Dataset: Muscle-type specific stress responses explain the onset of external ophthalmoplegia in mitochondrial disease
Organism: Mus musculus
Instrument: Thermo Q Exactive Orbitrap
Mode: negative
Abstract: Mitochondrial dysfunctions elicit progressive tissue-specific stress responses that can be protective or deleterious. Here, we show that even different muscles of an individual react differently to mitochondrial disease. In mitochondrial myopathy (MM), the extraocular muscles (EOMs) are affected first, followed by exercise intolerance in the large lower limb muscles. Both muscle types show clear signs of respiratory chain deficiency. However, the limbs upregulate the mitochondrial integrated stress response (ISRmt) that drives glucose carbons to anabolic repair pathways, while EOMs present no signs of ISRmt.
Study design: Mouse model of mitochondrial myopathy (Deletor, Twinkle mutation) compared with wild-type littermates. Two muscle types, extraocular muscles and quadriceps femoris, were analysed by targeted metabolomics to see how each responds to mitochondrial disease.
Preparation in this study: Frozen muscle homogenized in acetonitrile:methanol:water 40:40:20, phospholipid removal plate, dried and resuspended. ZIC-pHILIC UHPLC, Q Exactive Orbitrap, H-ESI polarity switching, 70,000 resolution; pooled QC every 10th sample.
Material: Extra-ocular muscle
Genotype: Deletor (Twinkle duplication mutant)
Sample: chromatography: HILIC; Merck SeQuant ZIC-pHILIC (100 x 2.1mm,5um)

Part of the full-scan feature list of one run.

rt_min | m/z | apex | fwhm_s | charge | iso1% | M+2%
22.92 | 86.025 | 3.3e5 | 34 | - | - | -
22.94 | 59.014 | 1.8e6 | 14 | - | - | -
22.98 | 87.045 | 3.2e5 | 23 | - | - | -
23.02 | 90.028 | 3.2e5 | 41 | - | - | -
23.06 | 59.997 | 2.6e5 | 10 | - | - | -
23.08 | 129.092 | 2.6e5 | 19 | - | - | -
23.10 | 60.022 | 2.8e5 | 12 | - | - | -
23.10 | 165.041 | 2.7e5 | 14 | - | - | -
23.10 | 169.098 | 1.6e5 | 8 | - | - | -
23.18 | 199.170 | 3.4e5 | 22 | - | - | -
23.22 | 115.040 | 2.7e5 | 43 | - | - | -
23.22 | 96.970 | 2.6e5 | 12 | - | - | -
23.26 | 72.009 | 2.1e5 | 16 | - | - | -
23.32 | 227.202 | 3.6e5 | 28 | - | - | -
23.32 | 121.041 | 2.5e5 | 31 | - | - | -
23.32 | 171.139 | 2.5e5 | 28 | - | - | -
23.38 | 169.098 | 2.5e5 | 12 | - | - | -
23.40 | 205.160 | 2.4e5 | 28 | - | - | -
23.40 | 154.087 | 2.3e5 | 11 | - | - | -
23.42 | 60.997 | 1.4e6 | 17 | - | - | -
23.42 | 75.009 | 2.5e5 | 16 | - | - | -
23.44 | 404.188 | 2.0e5 | 7 | - | - | -
23.50 | 135.066 | 1.3e6 | 82 | - | - | -
23.58 | 165.041 | 2.1e5 | 13 | - | - | -
23.66 | 199.170 | 3.5e5 | 10 | - | - | -
23.66 | 265.148 | 2.2e5 | 19 | - | - | -
23.68 | 117.020 | 2.7e5 | 11 | - | - | -
23.68 | 121.041 | 2.2e5 | 12 | - | - | -
23.68 | 101.025 | 1.6e5 | 11 | - | - | -
23.74 | 60.980 | 2.4e6 | 5 | - | - | -
23.76 | 115.040 | 1.8e5 | 8 | - | - | -
23.90 | 61.006 | 4.4e6 | 6 | - | - | -
